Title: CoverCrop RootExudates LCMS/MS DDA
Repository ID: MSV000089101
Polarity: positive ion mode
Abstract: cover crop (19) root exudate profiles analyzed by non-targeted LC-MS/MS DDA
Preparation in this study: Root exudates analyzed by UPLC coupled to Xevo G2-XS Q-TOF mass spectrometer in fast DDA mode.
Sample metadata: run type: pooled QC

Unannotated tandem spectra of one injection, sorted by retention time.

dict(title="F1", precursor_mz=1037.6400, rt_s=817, peaks={491.442: 81, 717.744: 100, 861.987: 89, 894.881: 54, 947.826: 54})

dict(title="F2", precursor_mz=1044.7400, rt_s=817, peaks={185.138: 84, 328.251: 80, 328.262: 72, 481.410: 72, 528.360: 100, 532.312: 72, 557.122: 80, 728.483: 76, 729.107: 80, 768.502: 96, 771.625: 76, 837.648: 84, 857.542: 80, 960.598: 84, 1025.171: 80})

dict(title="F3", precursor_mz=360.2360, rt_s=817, peaks={95.086: 100, 101.082: 24, 116.057: 73, 152.083: 29, 152.117: 28, 191.178: 24, 234.112: 25, 300.169: 21, 303.301: 24, 303.739: 42, 314.143: 21, 318.086: 21, 324.256: 21, 345.203: 22})

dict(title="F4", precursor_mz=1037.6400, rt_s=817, peaks={160.080: 70, 197.224: 100, 241.086: 100, 559.508: 87, 594.281: 70, 691.104: 63, 730.496: 97, 944.519: 60, 955.151: 60, 1021.734: 83})

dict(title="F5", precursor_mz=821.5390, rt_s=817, peaks={74.095: 2, 254.176: 5, 314.144: 3, 389.255: 2, 417.287: 3, 488.816: 2, 572.489: 2, 605.436: 2, 616.479: 1, 622.369: 2, 664.250: 3, 727.586: 3, 741.542: 2, 758.618: 1, 758.643: 2, 758.768: 1, 821.544: 100})

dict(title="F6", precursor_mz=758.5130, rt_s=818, peaks={286.959: 2, 303.194: 3, 355.068: 2, 381.328: 2, 412.365: 2, 415.028: 3, 431.254: 3, 503.102: 2, 542.401: 2, 542.427: 2, 577.274: 3, 589.351: 2, 616.429: 2, 695.413: 2, 713.369: 3, 713.413: 2, 713.448: 2, 737.540: 8, 758.515: 100})

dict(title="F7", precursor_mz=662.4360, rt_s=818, peaks={116.105: 17, 117.091: 18, 215.150: 27, 234.098: 19, 299.247: 54, 361.299: 16, 387.357: 21, 419.227: 33, 440.345: 42, 508.330: 20, 551.343: 45, 552.350: 27, 575.877: 26, 607.393: 100, 645.353: 35})

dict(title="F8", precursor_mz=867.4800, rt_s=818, peaks={117.088: 4, 166.105: 7, 175.133: 13, 262.195: 4, 487.410: 5, 630.417: 7, 632.509: 6, 684.589: 5, 776.526: 4, 786.925: 9, 828.232: 4, 851.719: 19, 867.478: 100})

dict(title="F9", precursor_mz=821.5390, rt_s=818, peaks={137.066: 3, 173.116: 3, 217.198: 4, 322.313: 2, 480.687: 2, 609.331: 2, 622.401: 2, 715.456: 2, 746.438: 2, 776.513: 2, 777.378: 3, 804.693: 3, 805.485: 2, 821.541: 100})

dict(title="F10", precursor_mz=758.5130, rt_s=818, peaks={117.074: 2, 117.094: 2, 173.146: 2, 175.126: 2, 182.123: 3, 280.172: 2, 291.170: 3, 294.257: 3, 355.084: 4, 421.357: 3, 484.488: 3, 509.401: 3, 535.671: 3, 568.461: 2, 615.420: 3, 619.904: 3, 622.222: 3, 633.031: 2, 715.402: 3, 741.607: 3, 758.515: 100})

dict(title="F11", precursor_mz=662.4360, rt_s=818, peaks={173.081: 28, 266.188: 38, 280.261: 33, 290.235: 28, 342.313: 34, 357.187: 39, 369.247: 28, 421.179: 28, 464.194: 34, 488.223: 31, 495.248: 28, 502.283: 31, 515.386: 30, 551.330: 100, 571.331: 41, 607.390: 87, 626.563: 47, 631.313: 28, 641.422: 31, 645.383: 31})

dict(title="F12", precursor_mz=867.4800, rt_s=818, peaks={118.083: 7, 234.184: 13, 423.368: 6, 466.254: 7, 498.489: 6, 536.515: 7, 553.360: 6, 730.485: 8, 799.436: 9, 808.534: 5, 827.360: 5, 831.595: 14, 849.585: 9, 867.480: 100})

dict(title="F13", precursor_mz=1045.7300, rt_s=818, peaks={455.337: 5, 533.587: 6, 543.352: 5, 611.244: 5, 992.863: 7, 1026.824: 8, 1028.929: 5, 1045.727: 100})

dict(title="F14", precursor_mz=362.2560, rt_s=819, peaks={86.093: 49, 118.051: 100, 205.034: 76, 208.110: 73, 303.209: 51, 324.273: 73})

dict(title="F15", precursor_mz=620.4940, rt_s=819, peaks={157.104: 5, 217.155: 3, 223.006: 3, 225.178: 4, 227.200: 100, 228.210: 17, 280.272: 4, 293.161: 4, 293.213: 4, 341.278: 3, 369.163: 3, 379.317: 4, 416.266: 4, 529.471: 4, 542.497: 4, 603.463: 12, 603.506: 4})

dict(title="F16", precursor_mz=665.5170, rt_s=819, peaks={77.057: 57, 155.068: 51, 157.009: 54, 157.076: 60, 259.160: 69, 305.158: 100, 347.179: 54, 465.405: 86, 524.745: 54, 560.543: 71, 607.463: 51, 648.636: 74, 654.075: 94})

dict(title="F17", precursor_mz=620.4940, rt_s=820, peaks={109.062: 5, 151.084: 5, 189.014: 6, 227.201: 100, 228.209: 17, 265.174: 5, 334.225: 5, 352.957: 6, 359.335: 5, 489.184: 5, 493.242: 6, 533.323: 7, 579.400: 10, 580.376: 5, 586.328: 5, 593.342: 5, 606.925: 5})

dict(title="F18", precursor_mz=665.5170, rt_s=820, peaks={123.115: 39, 255.158: 52, 309.195: 50, 367.352: 50, 394.251: 48, 403.320: 57, 404.096: 39, 500.452: 54, 529.274: 54, 534.649: 43, 537.323: 100, 549.465: 57, 554.318: 39, 556.545: 46, 608.388: 46, 620.399: 74, 621.603: 52, 648.619: 41, 649.470: 43, 652.799: 41})

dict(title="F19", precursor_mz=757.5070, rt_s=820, peaks={97.107: 9, 159.124: 8, 169.045: 12, 175.115: 7, 215.179: 5, 222.041: 6, 311.192: 7, 328.227: 6, 388.119: 6, 391.198: 5, 437.299: 10, 465.391: 6, 480.287: 11, 504.865: 17, 529.447: 10, 563.221: 9, 656.962: 6, 660.489: 5, 671.496: 9, 685.237: 15, 716.156: 6, 723.520: 5, 757.498: 100})

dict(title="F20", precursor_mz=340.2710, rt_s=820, peaks={133.099: 69, 181.052: 53, 199.139: 50, 255.109: 53, 259.133: 83, 269.125: 50, 276.743: 75, 281.055: 50, 297.142: 100, 297.169: 81, 301.080: 58})

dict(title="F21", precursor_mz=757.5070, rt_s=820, peaks={87.042: 3, 162.128: 3, 181.109: 5, 262.164: 3, 279.107: 3, 281.044: 3, 299.190: 3, 320.271: 3, 331.180: 3, 348.275: 3, 361.132: 3, 371.169: 3, 466.363: 4, 523.448: 3, 531.393: 4, 601.427: 3, 607.542: 5, 617.962: 3, 689.402: 3, 713.428: 4, 757.515: 100})

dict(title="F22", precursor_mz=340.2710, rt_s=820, peaks={83.089: 100, 159.046: 60, 221.118: 62, 254.099: 75, 255.212: 68, 258.116: 60, 277.138: 45, 282.131: 55, 284.147: 58, 312.156: 65, 333.784: 70})

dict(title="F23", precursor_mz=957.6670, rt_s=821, peaks={133.081: 42, 527.359: 42, 533.436: 36, 603.543: 36, 621.411: 40, 627.513: 44, 658.359: 36, 669.496: 50, 678.900: 48, 842.789: 100, 911.623: 36, 913.647: 98})

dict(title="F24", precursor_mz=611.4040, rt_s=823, peaks={297.197: 29, 306.219: 26, 338.232: 49, 356.058: 24, 372.087: 32, 411.180: 49, 462.189: 26, 466.542: 100, 499.249: 47, 552.409: 28, 572.283: 25, 593.602: 26, 594.449: 24})

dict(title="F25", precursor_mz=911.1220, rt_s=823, peaks={117.094: 6, 198.120: 10, 213.167: 7, 349.249: 5, 558.405: 6, 606.334: 5, 707.615: 9, 779.203: 5, 782.722: 5, 786.550: 8, 893.437: 5, 911.117: 100})

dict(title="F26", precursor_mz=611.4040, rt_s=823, peaks={115.112: 32, 125.095: 54, 137.106: 36, 173.117: 32, 176.126: 32, 227.030: 41, 242.268: 54, 281.250: 43, 314.245: 34, 357.354: 100, 360.092: 32, 463.763: 36, 494.465: 32, 567.419: 45, 599.918: 36})

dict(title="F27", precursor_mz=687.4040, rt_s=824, peaks={89.060: 22, 97.068: 25, 177.112: 25, 194.153: 22, 199.171: 25, 207.164: 43, 243.046: 27, 258.246: 28, 265.158: 25, 281.235: 26, 281.258: 56, 282.053: 25, 355.060: 25, 454.284: 32, 469.295: 27, 503.308: 100, 519.418: 26, 621.359: 22, 652.532: 27, 670.633: 30})

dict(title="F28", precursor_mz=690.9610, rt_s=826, peaks={121.103: 18, 138.134: 10, 217.120: 10, 255.115: 32, 376.358: 11, 460.385: 10, 479.282: 15, 529.104: 11, 545.344: 20, 607.530: 11, 628.569: 10, 654.002: 10, 676.541: 10, 689.271: 11, 690.955: 100})

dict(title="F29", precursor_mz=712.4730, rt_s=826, peaks={100.112: 18, 115.046: 29, 187.139: 23, 231.190: 39, 321.212: 24, 351.248: 40, 385.179: 22, 472.403: 17, 575.095: 17, 612.464: 61, 687.245: 17, 712.466: 100})

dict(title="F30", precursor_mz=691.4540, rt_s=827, peaks={234.171: 35, 267.150: 35, 297.231: 67, 329.241: 48, 442.286: 35, 492.311: 35, 537.290: 35, 540.217: 40, 564.432: 42, 631.484: 100, 637.692: 75, 648.510: 37, 663.448: 38, 675.368: 46})

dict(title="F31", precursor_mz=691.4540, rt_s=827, peaks={115.081: 100, 157.128: 90, 208.987: 97, 327.257: 67, 337.140: 70, 355.245: 60, 504.458: 60, 508.353: 60, 524.180: 77, 555.859: 70, 644.516: 70, 663.441: 67, 670.470: 83})

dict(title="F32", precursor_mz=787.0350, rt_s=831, peaks={124.092: 3, 244.169: 3, 287.270: 3, 317.104: 2, 369.299: 2, 392.191: 3, 409.349: 3, 474.003: 2, 508.940: 2, 572.455: 2, 665.648: 2, 727.343: 2, 750.761: 2, 769.037: 3, 770.684: 2, 787.040: 100})

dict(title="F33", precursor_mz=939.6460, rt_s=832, peaks={166.126: 41, 759.208: 100, 778.451: 41, 848.588: 45, 894.700: 50})

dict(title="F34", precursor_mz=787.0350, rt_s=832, peaks={63.884: 3, 221.193: 3, 259.103: 5, 393.331: 4, 409.170: 3, 574.431: 3, 608.401: 3, 610.489: 7, 614.411: 8, 625.506: 5, 682.983: 3, 787.033: 100})

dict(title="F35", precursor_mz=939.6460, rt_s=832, peaks={195.112: 20, 253.968: 6, 283.136: 7, 401.361: 6, 895.624: 7, 939.638: 100})

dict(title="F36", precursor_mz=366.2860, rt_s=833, peaks={98.985: 45, 121.097: 47, 133.108: 100, 183.070: 70, 209.118: 64, 235.094: 96, 241.036: 51, 263.066: 38, 270.125: 45, 289.215: 47, 324.983: 43, 324.993: 38, 349.200: 55, 350.189: 81})

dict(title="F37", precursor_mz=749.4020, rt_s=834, peaks={130.088: 3, 229.214: 2, 255.210: 3, 333.266: 2, 345.155: 2, 359.228: 2, 388.281: 2, 451.285: 2, 469.239: 4, 483.274: 4, 532.404: 4, 582.562: 2, 622.479: 2, 625.188: 2, 657.559: 2, 671.367: 2, 690.618: 2, 709.125: 4, 732.534: 2, 749.412: 100})

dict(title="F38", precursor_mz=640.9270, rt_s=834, peaks={74.098: 69, 97.061: 69, 111.120: 100, 125.134: 59, 247.178: 59, 297.151: 78, 303.246: 62, 453.333: 72, 457.256: 56, 571.838: 81, 605.459: 62, 605.477: 66, 607.437: 59})

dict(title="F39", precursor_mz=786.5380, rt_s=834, peaks={249.042: 5, 279.191: 6, 298.208: 5, 515.222: 5, 594.942: 5, 634.493: 18, 713.045: 23, 722.697: 7, 745.450: 6, 768.693: 8, 786.542: 100})

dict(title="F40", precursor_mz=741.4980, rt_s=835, peaks={142.073: 32, 197.229: 32, 215.163: 32, 273.192: 54, 337.214: 48, 363.239: 45, 499.355: 32, 620.744: 100, 720.479: 80, 733.937: 32})

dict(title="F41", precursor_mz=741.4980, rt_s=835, peaks={163.077: 6, 189.115: 6, 251.175: 5, 367.257: 24, 399.185: 7, 417.220: 8, 441.673: 6, 530.444: 6, 559.341: 7, 621.405: 8, 627.514: 6, 650.169: 7, 741.499: 100})

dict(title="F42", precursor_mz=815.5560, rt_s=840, peaks={569.576: 1, 607.714: 1, 659.782: 1, 786.079: 1, 815.559: 100})

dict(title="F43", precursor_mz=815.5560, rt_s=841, peaks={538.388: 1, 777.513: 1, 786.902: 1, 815.561: 100})

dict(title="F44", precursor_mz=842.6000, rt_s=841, peaks={117.090: 47, 176.129: 47, 233.171: 50, 251.180: 55, 255.154: 50, 273.181: 71, 371.251: 95, 387.238: 61, 389.778: 68, 392.254: 100, 418.288: 100, 505.335: 47, 637.053: 66, 806.543: 47, 842.601: 95})

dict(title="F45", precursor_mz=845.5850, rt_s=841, peaks={256.249: 6, 295.099: 5, 543.349: 4, 563.273: 9, 564.267: 4, 574.499: 5, 588.693: 6, 603.423: 4, 771.540: 10, 782.557: 5, 802.481: 4, 817.556: 6, 828.601: 4, 830.393: 11, 845.591: 100})

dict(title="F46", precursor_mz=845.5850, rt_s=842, peaks={157.098: 40, 231.166: 44, 289.114: 33, 369.135: 100, 371.201: 36, 385.666: 33, 412.272: 49, 562.545: 44, 612.290: 40, 663.447: 58, 676.340: 36, 816.864: 33})

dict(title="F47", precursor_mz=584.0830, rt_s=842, peaks={133.085: 100, 133.094: 42, 162.912: 49, 217.203: 84, 245.229: 79, 288.995: 42, 296.143: 65, 371.227: 46, 403.267: 91, 415.252: 42, 556.363: 46})

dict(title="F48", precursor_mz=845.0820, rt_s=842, peaks={97.061: 2, 175.126: 1, 233.178: 1, 254.146: 2, 360.188: 2, 564.870: 1, 565.411: 2, 566.474: 1, 569.502: 2, 588.629: 1, 591.279: 3, 605.871: 3, 658.450: 2, 756.492: 2, 771.580: 2, 783.495: 1, 795.536: 3, 827.682: 2, 829.495: 4, 845.081: 100})

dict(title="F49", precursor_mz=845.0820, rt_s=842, peaks={101.099: 1, 117.096: 1, 209.897: 1, 337.145: 1, 369.114: 1, 400.984: 1, 401.069: 1, 476.986: 2, 583.435: 3, 671.522: 2, 705.401: 1, 732.755: 1, 757.450: 1, 761.549: 1, 765.611: 1, 779.303: 1, 800.511: 1, 845.084: 100})

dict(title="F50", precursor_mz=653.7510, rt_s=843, peaks={96.100: 76, 217.042: 34, 335.309: 50, 336.320: 33, 391.284: 62, 544.134: 41, 544.436: 34, 566.447: 31, 572.919: 31, 605.212: 34, 634.624: 34, 635.664: 100})

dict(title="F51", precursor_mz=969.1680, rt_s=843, peaks={131.069: 8, 317.985: 7, 407.240: 9, 565.074: 6, 619.390: 7, 630.921: 8, 663.453: 8, 691.446: 7, 781.571: 6, 812.516: 7, 969.166: 100})
